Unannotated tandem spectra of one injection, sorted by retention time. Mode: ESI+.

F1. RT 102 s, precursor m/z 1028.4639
<peaks>
(141.102) 10
(169.097) 11
(186.123) 12
(204.087) 13
(214.118) 22
(230.113) 100
(297.155) 21
(301.151) 39
(325.151) 29
(368.157) 10
(386.167) 13
(396.187) 10
(440.176) 30
(458.187) 9
(479.189) 9
(497.198) 18
(515.210) 13
(538.262) 8
(564.241) 8
(569.256) 8
(594.215) 19
(612.226) 14
(629.253) 11
(683.256) 10
(693.284) 26
(700.330) 11
(710.308) 19
(711.295) 34
(728.318) 19
(736.327) 11
(754.338) 13
(764.314) 29
(781.347) 19
(782.332) 54
(783.331) 9
(799.359) 31
</peaks>

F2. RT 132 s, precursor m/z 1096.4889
<peaks>
(101.071) 14
(132.102) 33
(225.098) 14
(226.082) 13
(229.155) 46
(240.098) 10
(241.081) 31
(243.109) 40
(258.108) 26
(337.114) 18
(339.202) 40
(340.186) 13
(351.130) 20
(354.141) 26
(355.125) 19
(368.156) 20
(369.140) 68
(372.151) 22
(386.167) 23
(438.161) 16
(455.188) 12
(465.172) 19
(466.156) 29
(483.183) 58
(500.210) 28
(559.179) 11
(576.204) 10
(577.188) 12
(593.229) 11
(594.215) 33
(611.241) 100
(612.235) 10
(722.274) 12
(723.257) 37
(740.284) 73
(741.284) 11
</peaks>

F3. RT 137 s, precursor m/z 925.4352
<peaks>
(129.102) 2
(137.008) 1
(140.863) 1
(169.097) 1
(213.087) 1
(227.103) 2
(229.155) 1
(242.115) 1
(283.140) 1
(284.124) 2
(299.878) 1
(331.376) 1
(356.145) 2
(397.182) 2
(414.235) 2
(415.193) 3
(440.226) 3
(475.205) 1
(481.494) 1
(489.234) 1
(495.184) 1
(512.209) 16
(513.213) 2
(592.235) 2
(602.299) 1
(663.274) 1
(671.325) 1
(685.363) 3
(737.023) 1
(794.340) 2
(795.329) 4
(812.353) 9
(813.356) 2
(908.407) 2
(925.436) 100
</peaks>

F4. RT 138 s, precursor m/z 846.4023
<peaks>
(125.837) 6
(129.102) 47
(146.063) 8
(167.117) 7
(174.058) 15
(189.033) 23
(199.107) 6
(202.081) 5
(215.139) 20
(226.118) 26
(230.077) 37
(243.145) 15
(282.157) 7
(289.084) 12
(316.186) 10
(323.135) 63
(341.145) 50
(344.193) 11
(358.172) 12
(403.128) 20
(442.192) 10
(459.219) 11
(496.185) 7
(513.212) 10
(514.196) 12
(531.221) 14
(553.207) 13
(570.233) 89
(571.236) 9
(588.242) 9
(604.277) 10
(614.260) 32
(615.251) 13
(632.270) 100
(633.271) 9
(846.403) 7
</peaks>

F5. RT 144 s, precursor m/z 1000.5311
<peaks>
(129.102) 34
(199.108) 15
(227.102) 66
(230.114) 33
(239.150) 20
(240.134) 25
(257.161) 11
(303.202) 58
(310.139) 39
(327.165) 12
(328.150) 51
(341.182) 7
(345.177) 15
(358.208) 19
(412.183) 10
(413.251) 11
(414.235) 10
(431.262) 12
(438.198) 38
(456.208) 87
(457.212) 7
(475.214) 7
(532.308) 24
(566.292) 13
(567.279) 7
(584.304) 78
(585.306) 13
(641.325) 14
(686.353) 7
(740.392) 16
(758.404) 100
(759.405) 18
(871.489) 10
(883.452) 10
(982.517) 12
(1000.531) 97
</peaks>

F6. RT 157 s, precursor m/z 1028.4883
<peaks>
(129.102) 34
(186.124) 35
(187.071) 16
(240.134) 3
(244.093) 23
(268.129) 13
(297.155) 10
(301.114) 6
(315.166) 7
(325.150) 21
(354.178) 4
(426.198) 10
(444.208) 9
(454.193) 21
(493.204) 8
(511.214) 16
(518.281) 12
(575.303) 21
(576.308) 3
(621.299) 12
(630.273) 4
(639.309) 6
(740.357) 5
(750.341) 21
(751.343) 4
(761.366) 5
(768.352) 40
(769.355) 7
(869.398) 4
(879.384) 4
(897.394) 31
(898.396) 6
(915.404) 4
(1010.477) 11
(1011.479) 3
(1028.488) 100
</peaks>

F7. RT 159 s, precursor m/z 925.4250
<peaks>
(102.055) 2
(129.102) 3
(155.081) 5
(186.087) 5
(197.128) 3
(212.103) 1
(213.123) 3
(225.124) 6
(239.150) 4
(240.098) 12
(240.134) 2
(257.161) 3
(258.108) 9
(285.155) 3
(288.119) 33
(297.119) 3
(298.103) 11
(315.130) 12
(324.146) 1
(326.171) 2
(351.166) 2
(354.165) 8
(368.193) 2
(371.192) 4
(454.229) 1
(464.214) 4
(482.224) 14
(494.224) 2
(511.250) 2
(521.235) 5
(522.218) 7
(539.245) 100
(540.248) 15
(592.310) 2
(610.320) 4
(712.343) 2
</peaks>

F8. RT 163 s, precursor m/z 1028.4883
<peaks>
(129.102) 30
(186.123) 33
(187.071) 16
(211.108) 4
(229.155) 5
(240.134) 4
(244.093) 26
(268.129) 12
(297.156) 7
(301.114) 4
(315.166) 8
(325.151) 20
(354.178) 4
(387.189) 4
(408.189) 4
(426.197) 10
(444.209) 7
(454.192) 25
(483.221) 4
(493.204) 8
(511.215) 14
(518.281) 11
(553.336) 6
(557.291) 5
(575.303) 28
(621.299) 14
(639.312) 4
(740.357) 6
(750.342) 28
(751.342) 5
(768.351) 38
(769.355) 7
(897.395) 27
(898.400) 6
(1010.479) 12
(1028.488) 100
</peaks>

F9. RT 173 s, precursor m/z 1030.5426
<peaks>
(129.102) 49
(201.123) 13
(229.118) 13
(254.150) 84
(272.160) 10
(303.203) 23
(339.165) 14
(340.150) 22
(344.145) 38
(357.175) 9
(371.230) 10
(372.177) 10
(425.239) 21
(446.259) 23
(453.234) 17
(487.203) 20
(522.256) 9
(550.252) 11
(567.278) 34
(568.261) 63
(599.338) 15
(674.370) 16
(711.319) 12
(761.380) 13
(779.392) 38
(789.398) 10
(838.428) 18
(856.438) 13
(910.485) 10
(920.471) 18
(938.482) 62
(939.483) 14
(1012.528) 69
(1013.517) 100
(1014.525) 22
(1030.546) 22
</peaks>

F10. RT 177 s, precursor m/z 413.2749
<peaks>
(110.071) 1
(116.071) 43
(120.081) 1
(129.102) 2
(130.065) 1
(157.133) 42
(158.137) 2
(174.055) 4
(183.149) 1
(185.128) 100
(186.132) 6
(188.070) 3
(202.050) 6
(209.038) 1
(211.144) 1
(225.197) 1
(227.048) 4
(229.154) 37
(230.159) 3
(253.191) 10
(298.212) 10
</peaks>

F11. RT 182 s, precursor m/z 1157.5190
<peaks>
(125.071) 4
(159.091) 3
(169.097) 3
(213.087) 3
(256.144) 12
(266.113) 3
(283.140) 9
(284.124) 6
(284.139) 24
(341.161) 12
(346.135) 3
(364.147) 4
(368.229) 4
(380.155) 3
(381.140) 5
(396.224) 13
(398.167) 25
(399.168) 4
(410.183) 3
(428.193) 11
(466.228) 3
(483.256) 8
(494.223) 8
(497.213) 5
(511.251) 31
(512.255) 3
(515.224) 6
(550.225) 6
(591.276) 3
(611.256) 5
(612.242) 5
(629.268) 9
(630.251) 17
(647.278) 100
(648.281) 13
(760.361) 9
</peaks>

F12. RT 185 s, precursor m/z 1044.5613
<peaks>
(125.071) 11
(129.102) 12
(141.102) 14
(169.097) 8
(254.149) 11
(256.144) 22
(283.140) 24
(284.124) 14
(284.139) 60
(285.142) 11
(285.192) 8
(341.161) 19
(344.145) 17
(360.224) 10
(368.229) 8
(396.224) 21
(397.226) 8
(398.167) 55
(399.170) 12
(425.239) 9
(428.193) 16
(436.182) 9
(466.227) 9
(483.256) 12
(494.223) 12
(511.251) 50
(512.253) 20
(515.224) 16
(533.235) 100
(534.239) 44
(568.260) 26
(646.318) 10
(870.456) 12
(952.496) 10
(1026.549) 13
(1027.531) 19
</peaks>

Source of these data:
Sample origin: Streptomyces sp.
Acquired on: Q Exactive
Preparation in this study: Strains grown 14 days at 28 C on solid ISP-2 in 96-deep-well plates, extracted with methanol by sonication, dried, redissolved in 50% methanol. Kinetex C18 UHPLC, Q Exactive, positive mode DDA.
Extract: methanol
Medium: ISP-2 agar
Method: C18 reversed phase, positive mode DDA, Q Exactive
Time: 14 days
Material: culture extract
Dataset: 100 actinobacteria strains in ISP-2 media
